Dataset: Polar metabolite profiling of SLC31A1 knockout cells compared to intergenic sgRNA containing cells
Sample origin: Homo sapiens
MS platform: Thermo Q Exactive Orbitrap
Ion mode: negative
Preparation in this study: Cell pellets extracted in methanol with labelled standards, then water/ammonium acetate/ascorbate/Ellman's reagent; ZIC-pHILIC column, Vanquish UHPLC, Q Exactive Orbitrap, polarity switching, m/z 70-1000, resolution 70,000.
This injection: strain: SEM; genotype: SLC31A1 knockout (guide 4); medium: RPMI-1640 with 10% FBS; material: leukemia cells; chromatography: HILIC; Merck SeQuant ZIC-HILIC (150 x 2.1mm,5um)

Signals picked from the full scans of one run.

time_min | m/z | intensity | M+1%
12.35 | 160.062 | 3.1e5 | -
12.35 | 212.020 | 2.8e5 | -
12.35 | 251.470 | 2.3e5 | -
12.37 | 271.009 | 2.3e6 | 11
12.37 | 481.977 | 1.1e6 | 12
12.37 | 75.009 | 7.5e5 | -
12.37 | 87.009 | 4.3e5 | -
12.37 | 359.062 | 2.6e5 | -
12.37 | 259.009 | 2.4e5 | -
12.37 | 259.984 | 1.7e5 | -
12.39 | 192.023 | 8.4e5 | 22
12.39 | 197.977 | 8.4e5 | -
12.39 | 263.041 | 7.3e5 | -
12.39 | 507.080 | 7.2e5 | -
12.39 | 187.025 | 3.6e5 | -
12.39 | 153.990 | 3.6e5 | -
12.39 | 393.048 | 1.7e5 | -
12.40 | 311.004 | 6.6e5 | -
12.40 | 419.064 | 3.1e5 | -
12.40 | 294.994 | 2.8e5 | -
12.40 | 228.015 | 2.4e5 | -
12.40 | 348.057 | 1.9e5 | -
12.42 | 244.046 | 2.1e6 | 10
12.42 | 235.046 | 1.4e6 | 9
12.42 | 175.025 | 9.2e5 | -
12.42 | 312.008 | 5.5e5 | -
12.42 | 366.068 | 4.8e5 | -
12.42 | 157.014 | 4.4e5 | -
12.42 | 226.036 | 2.9e5 | -
12.42 | 372.971 | 1.7e5 | -
12.44 | 108.004 | 5.1e5 | -
12.44 | 508.082 | 1.9e5 | -
12.44 | 506.083 | 1.8e5 | -
12.46 | 205.035 | 2.1e6 | 8
12.46 | 315.036 | 8.0e5 | -
12.46 | 101.024 | 5.8e5 | -
12.46 | 435.058 | 1.8e5 | -
12.46 | 604.070 | 1.7e5 | -
12.48 | 182.010 | 1.7e6 | 8
12.48 | 353.073 | 4.1e5 | -
12.48 | 124.004 | 2.4e5 | -
12.48 | 437.038 | 1.8e5 | -
12.48 | 314.006 | 1.7e5 | -
12.50 | 310.989 | 5.0e5 | -
12.50 | 210.005 | 3.1e5 | -
12.50 | 387.057 | 3.0e5 | -
12.50 | 388.966 | 2.3e5 | -
12.50 | 329.063 | 1.9e5 | -
12.50 | 392.065 | 1.8e5 | -
12.50 | 420.078 | 1.7e5 | -
12.52 | 453.088 | 7.2e5 | 21
12.52 | 277.020 | 6.7e5 | -
12.52 | 375.057 | 6.0e5 | 16
12.52 | 153.990 | 4.4e5 | -
12.52 | 110.025 | 3.3e5 | -
12.52 | 302.052 | 3.1e5 | -
12.52 | 198.004 | 2.5e5 | -
12.52 | 289.056 | 2.0e5 | -
12.52 | 167.989 | 1.9e5 | -
12.54 | 390.981 | 6.2e5 | -
12.54 | 183.030 | 2.1e5 | -
12.54 | 477.088 | 2.0e5 | -
12.54 | 360.057 | 1.8e5 | -
12.54 | 463.073 | 1.8e5 | -
12.56 | 245.030 | 1.4e6 | -
12.56 | 277.057 | 1.8e5 | -
12.56 | 198.040 | 1.8e5 | -
12.58 | 279.036 | 1.3e6 | 15
12.58 | 303.036 | 1.1e6 | 13
12.58 | 242.031 | 6.5e5 | -
12.58 | 393.068 | 5.4e5 | -
12.58 | 125.995 | 5.1e5 | -
12.60 | 75.009 | 7.0e5 | -
12.60 | 125.007 | 3.5e5 | -
12.60 | 155.035 | 3.1e5 | -
12.60 | 325.041 | 2.9e5 | -
12.60 | 259.046 | 2.7e5 | -
12.60 | 340.031 | 2.4e5 | -
12.62 | 133.014 | 1.6e6 | -
12.62 | 197.009 | 1.2e6 | -
12.62 | 323.062 | 4.6e5 | -
12.62 | 433.063 | 3.7e5 | -
12.62 | 286.068 | 2.8e5 | -
12.62 | 435.078 | 2.1e5 | -
12.64 | 304.079 | 8.9e5 | 12
12.64 | 197.994 | 8.2e5 | -
12.64 | 285.025 | 5.8e5 | -
12.64 | 357.047 | 4.1e5 | -
12.64 | 197.909 | 2.8e5 | -
12.66 | 237.025 | 1.7e6 | 9
12.66 | 197.913 | 5.2e5 | -
12.66 | 206.031 | 2.0e5 | -
12.66 | 286.057 | 1.9e5 | -
12.66 | 465.088 | 1.9e5 | -
12.68 | 410.094 | 5.8e5 | 19
12.68 | 198.060 | 5.1e5 | -
12.68 | 297.025 | 3.5e5 | -
12.68 | 297.912 | 2.8e5 | -
12.68 | 159.030 | 2.3e5 | -
12.68 | 378.067 | 2.1e5 | -
